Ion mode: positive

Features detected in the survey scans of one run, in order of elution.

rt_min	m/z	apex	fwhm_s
18.95	102.096	1.9e1	10
18.95	139.027	5.1e0	6
18.96	130.971	2.1e1	7
18.96	159.969	1.5e1	6
18.96	453.801	8.1e0	4
18.97	114.970	1.2e1	5
18.98	158.964	3.4e1	4
18.98	143.964	2.6e1	3
18.98	174.041	6.1e0	3
18.98	223.074	8.8e0	4
18.99	128.959	3.1e1	5
18.99	287.894	6.1e0	4
18.99	138.984	5.1e0	4
19.02	117.941	3.3e1	46
19.02	241.893	1.0e1	5
19.02	201.029	6.1e0	5
19.02	107.073	5.1e0	3
19.03	186.961	1.9e1	4
19.04	262.859	8.4e0	8
19.04	116.951	7.1e0	5
19.06	163.952	1.3e1	6
19.09	185.995	1.6e1	6
19.09	220.047	1.3e1	4
19.09	145.935	2.8e1	5
19.10	186.966	1.9e1	4
19.10	107.957	1.6e1	4
19.11	139.975	2.5e1	4
19.12	145.939	3.3e1	5
19.13	101.968	7.1e0	3
19.14	107.075	8.1e0	4
19.14	140.970	6.1e0	4
19.14	258.898	1.4e1	6
19.14	154.970	6.1e0	6
19.15	142.971	2.7e1	9
19.15	102.095	1.5e1	3
19.17	151.955	4.1e0	4
19.18	130.968	1.7e1	4
19.18	201.020	9.0e0	9
19.19	160.996	1.5e1	12
19.20	163.946	1.6e1	8
19.20	107.953	1.2e1	3
19.21	143.963	2.6e1	11
19.21	100.936	1.3e1	5
19.22	139.026	5.1e0	5
19.22	414.765	5.1e0	2
19.23	186.961	1.5e1	7
19.24	145.930	2.4e1	4
19.25	144.963	7.5e0	3
19.25	116.955	5.3e0	3
19.26	155.010	2.3e1	15
19.26	205.017	6.1e0	4
19.27	158.969	3.9e1	6
19.27	182.979	1.1e1	5
19.28	185.995	1.5e1	11
19.28	101.972	7.0e0	6
19.31	182.975	9.1e0	3
19.31	262.861	8.1e0	4
19.31	139.967	1.8e1	4
19.31	130.972	1.7e1	9
19.31	303.899	1.1e1	3
19.32	111.034	5.1e0	4
19.34	163.949	1.5e1	7
19.35	147.955	5.1e0	5
19.36	158.967	3.7e1	5
19.36	139.972	2.7e1	6
19.36	303.882	4.1e0	3
19.36	145.933	2.5e1	4
19.37	154.971	7.6e0	4
19.37	263.875	7.1e0	3
19.37	101.967	5.1e0	3
19.37	156.974	5.1e0	4
19.38	408.798	7.1e0	5
19.39	107.069	4.1e0	4
19.41	107.956	1.6e1	5
19.41	246.880	3.0e0	3
19.43	118.951	2.0e1	3
19.43	258.894	1.2e1	6
19.45	241.884	6.1e0	3
